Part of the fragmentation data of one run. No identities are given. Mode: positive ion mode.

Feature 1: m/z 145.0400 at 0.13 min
major, > 25 %: 122.0193 102.9703 84.9598
minor, ≤ 25 %: 121.9663 120.9809 97.0077 56.9653

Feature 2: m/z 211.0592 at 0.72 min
major, > 25 %: 193.0971 149.0600 105.0335
minor, ≤ 25 %: 211.0584 205.9278 193.9307 193.0497 193.0128 188.9239 187.9164 187.0284 175.0869 165.0552 137.0594 113.9636 111.0559 93.9056 56.9652

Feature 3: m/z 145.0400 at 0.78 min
major, > 25 %: 122.0192 102.9703 84.9598
minor, ≤ 25 %: 121.9662 120.9809 99.0441 97.0077 56.9653

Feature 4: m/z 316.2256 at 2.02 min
major, > 25 %: 316.2223 172.0968 154.0862 128.1069 102.0913
minor, ≤ 25 %: 299.1962 298.2113 189.1234 173.1000 171.1133 149.0596 123.1169

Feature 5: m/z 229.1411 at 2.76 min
major, > 25 %: 229.1407
minor, ≤ 25 %: 223.8352 193.1233

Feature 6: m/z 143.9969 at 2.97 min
major, > 25 %: 122.0193 102.9703 88.0232 84.9598 79.0181
minor, ≤ 25 %: 134.0124 121.9660 120.9809 120.0237 97.0077 70.0130 56.9653

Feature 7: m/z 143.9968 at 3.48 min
major, > 25 %: 122.0192 102.9702 88.0232 84.9598 79.0180
minor, ≤ 25 %: 134.0125 121.9664 120.9808 120.0235 97.0283 97.0076 70.0128 56.9653

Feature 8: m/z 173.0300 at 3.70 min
major, > 25 %: 150.0141 122.0192
minor, ≤ 25 %: 149.9404 148.9770 132.0035 130.9660 125.9612 107.9504 99.0033 95.0856

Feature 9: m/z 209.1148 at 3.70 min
major, > 25 %: 143.9970 84.9597
minor, ≤ 25 %: 209.1143 185.9877 167.9767 157.9933 149.0592 125.9862 120.9805 102.9703 90.1113

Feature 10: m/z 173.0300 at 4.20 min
major, > 25 %: 150.0141 122.0192
minor, ≤ 25 %: 173.0303 149.9403 148.9769 132.0035 130.9660 113.0596 99.0032

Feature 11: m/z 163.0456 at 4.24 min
major, > 25 %: 163.0457 140.0297 139.9820 116.9662 105.0335 84.9597
minor, ≤ 25 %: 138.0342 134.0118 131.9740 120.9805 102.9704 100.0242 98.9554 80.9449 56.9651

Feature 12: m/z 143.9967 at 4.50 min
major, > 25 %: 122.0192 88.0232 84.9598 79.0180
minor, ≤ 25 %: 121.9661 120.9808 102.9702 97.0284 70.0128 56.9653

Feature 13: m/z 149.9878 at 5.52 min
major, > 25 %: 144.9828 126.9718 122.0192 113.9637 105.0335 87.0041 67.9352
minor, ≤ 25 %: 146.9745 140.9512 140.0297 132.0034 131.9742 107.0854 100.0241 99.0034 96.0093 95.0309 86.0065

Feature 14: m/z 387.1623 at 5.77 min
major, > 25 %: 341.1307 190.9532 172.9427
minor, ≤ 25 %: 359.1416 342.1352 323.1193 208.9631 154.9321 136.9209 56.9652

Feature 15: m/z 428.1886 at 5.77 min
major, > 25 %: 341.1306 190.9532 172.9427
minor, ≤ 25 %: 364.1463 359.1412 342.1341 323.1193 305.1070 154.9321 136.9212 56.9653

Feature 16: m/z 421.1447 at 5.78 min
major, > 25 %: 229.9422 149.9850 148.9773 131.9742
minor, ≤ 25 %: 318.1721 262.0172 211.9321 130.9663 112.9393 108.1099 68.0096 52.0325

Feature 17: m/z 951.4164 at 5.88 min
major, > 25 %: 155.0702
minor, ≤ 25 %: 343.1788 242.8186 173.0814 156.0744 141.0543 136.0753 127.0753 125.0597 111.0438 99.0438 95.0492 86.0966 85.0285 81.0338

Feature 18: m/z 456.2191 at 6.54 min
major, > 25 %: 369.1618 351.1510 190.9531 172.9427
minor, ≤ 25 %: 392.1765 387.1722 370.1645 333.1415 154.9317

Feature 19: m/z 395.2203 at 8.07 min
major, > 25 %: 349.1882 331.1775 313.1665 203.0215 189.0058 177.0058 174.9901 173.0108 158.9952 116.9842 116.9722
minor, ≤ 25 %: 367.1993 195.0679 191.0218 187.0264 181.0525 145.0157 131.0000

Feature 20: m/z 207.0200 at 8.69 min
major, > 25 %: 133.9746 115.9641
minor, ≤ 25 %: 184.0015 166.0972 165.9910 165.1135 156.9905 148.0869 116.9721 84.9598

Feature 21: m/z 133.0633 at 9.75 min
major, > 25 %: 133.0632 98.0072 89.0019
minor, ≤ 25 %: 123.9645 121.9653 119.9572 118.9671 117.9594 106.0524 105.0444 99.0059 97.0096 93.0446 92.0368 90.0007 88.0040 86.0964 65.0264

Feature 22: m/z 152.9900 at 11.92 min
major, > 25 %: 98.0072 97.0095 89.0019 88.0043
minor, ≤ 25 %: 138.9800 135.9700 133.9745 129.9789 117.9594 115.9640 112.9666 112.0178 111.9683 111.0202 101.0111 100.0142 71.9405 70.9420

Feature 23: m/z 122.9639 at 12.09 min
major, > 25 %: 88.0231 79.0180 56.9652
minor, ≤ 25 %: 70.0128

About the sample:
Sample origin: Homo sapiens
Acquired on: Q Exactive
Preparation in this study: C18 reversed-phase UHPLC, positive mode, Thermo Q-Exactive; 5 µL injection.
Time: waking
Method: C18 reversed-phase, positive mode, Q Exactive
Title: SEED - - part 1 Jan 2018
Tags: SEED, Human
Accession: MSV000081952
